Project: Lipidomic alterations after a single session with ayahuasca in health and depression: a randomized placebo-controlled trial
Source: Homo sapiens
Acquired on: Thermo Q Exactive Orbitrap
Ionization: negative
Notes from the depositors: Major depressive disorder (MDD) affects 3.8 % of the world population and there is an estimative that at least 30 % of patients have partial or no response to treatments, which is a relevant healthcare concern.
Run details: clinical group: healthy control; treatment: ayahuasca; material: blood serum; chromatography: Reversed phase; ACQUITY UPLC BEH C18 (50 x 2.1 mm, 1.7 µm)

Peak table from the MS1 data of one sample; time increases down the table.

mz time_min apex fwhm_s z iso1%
146.9659 7.62 1.5e7 45 - -
169.9288 7.63 7.5e5 33 - -
546.2591 8.06 2.1e6 59 - -
311.2956 8.12 1.2e6 6 1 17
521.2373 8.15 5.8e5 83 - -
842.5923 8.19 1.2e6 58 1 59
844.6071 8.19 9.6e5 55 - -
857.5196 8.22 5.8e5 5 1 54
833.5196 8.25 7.5e5 5 1 46
547.2613 8.27 7.1e5 56 - -
519.2401 8.28 1.4e6 89 1 33
521.0830 8.30 1.2e6 6 1 48
465.2801 8.41 9.1e5 20 - -
437.2766 8.41 6.1e5 24 - -
443.2476 8.46 9.5e6 7 1 28
479.2242 8.46 1.7e6 7 1 31
506.2432 8.46 1.2e6 7 1 32
503.2139 8.47 1.4e6 7 1 37
465.3350 8.53 1.1e6 21 1 28
483.2638 8.59 8.1e5 63 - -
389.3094 8.63 9.3e6 61 1 26
547.3132 8.63 8.7e5 52 - -
465.2802 8.65 1.2e6 9 - -
445.3537 8.66 4.9e6 5 1 25
835.5351 8.66 1.2e6 6 1 55
544.2865 8.66 9.1e5 62 - -
683.5944 8.67 9.5e5 49 1 54
465.2728 8.70 1.4e6 34 - -
471.2818 8.70 5.8e5 66 - -
465.3519 8.72 6.8e5 72 1 29
441.2632 8.73 2.8e7 71 1 28
112.9857 8.73 2.3e6 59 - -
396.3482 8.73 2.3e6 6 1 29
531.2850 8.73 6.1e5 24 1 41
451.2922 8.75 1.5e7 70 - -
615.3242 8.75 1.1e7 97 1 44
591.2799 8.75 6.7e6 8 1 40
618.2990 8.75 6.2e6 8 1 50
519.2792 8.75 4.1e6 71 1 34
555.3031 8.75 2.4e6 100 - -
489.2475 8.75 1.9e6 78 1 33
601.3091 8.75 1.1e6 12 1 35
372.3040 8.75 1.0e6 5 1 34
496.3129 8.75 8.8e5 94 - -
775.6138 8.75 6.3e5 4 - -
468.2819 8.76 3.9e7 86 1 29
494.3416 8.76 1.6e6 99 - -
639.2645 8.76 1.0e6 7 1 40
661.5260 8.76 9.6e5 39 1 66
539.3253 8.76 8.8e5 33 - -
670.2977 8.76 7.2e5 55 - -
689.5582 8.77 1.4e6 26 1 55
509.3524 8.77 6.1e5 11 1 34
885.5505 8.78 4.9e6 5 1 56
580.3390 8.78 1.0e6 6 1 22
468.3083 8.80 4.2e6 70 - -
543.2849 8.80 2.6e6 63 - -
517.2658 8.80 1.4e6 6 1 44
445.2578 8.80 5.8e5 34 1 29
861.5505 8.83 1.8e6 6 1 53
493.3387 8.87 4.6e6 116 - -
466.2820 8.94 5.9e5 56 - -
465.3076 8.96 2.7e8 71 1 33
479.3225 8.96 1.2e6 82 - -
507.4780 8.96 5.9e5 20 - -
405.2862 8.98 7.2e6 69 1 26
452.2950 8.98 4.4e6 68 - -
453.2891 8.98 1.2e6 65 - -
365.2663 8.98 6.6e5 50 - -
887.5658 9.00 9.2e5 5 1 47
543.2296 9.01 6.9e5 46 - -
675.2912 9.03 6.1e5 31 - -
564.3443 9.04 6.4e6 5 1 34
582.3771 9.04 7.7e5 11 1 35
603.2511 9.04 7.1e5 52 1 52
346.1773 9.05 7.2e5 6 - -
469.3115 9.05 5.8e5 44 - -
556.3044 9.12 1.0e6 97 - -
465.2802 9.13 9.8e5 12 - -
618.3247 9.13 7.4e5 87 1 23
585.3314 9.15 6.5e5 46 - -
146.9659 9.22 6.3e6 45 - -
863.5660 9.25 8.2e5 6 1 68
868.6079 9.25 7.7e5 27 - -
870.6235 9.27 6.4e5 47 1 52
775.6130 9.44 6.6e5 5 - -
473.3846 9.45 6.5e5 4 1 29
279.9180 9.70 6.2e5 5 - -
167.9317 9.76 9.2e5 71 - -
146.9660 9.81 7.8e6 34 - -
670.5745 9.98 1.3e6 9 1 41
582.3778 9.99 4.0e6 13 1 39
667.5999 9.99 2.6e6 16 1 51
643.5551 10.02 7.1e5 11 1 46
585.3296 10.10 1.5e6 7 1 46
669.2962 10.11 1.4e6 17 1 41
549.5254 10.11 6.1e5 19 - -
620.2976 10.13 1.1e6 6 1 37
639.2649 10.13 9.4e5 6 1 43
507.3544 10.14 2.2e7 14 1 34
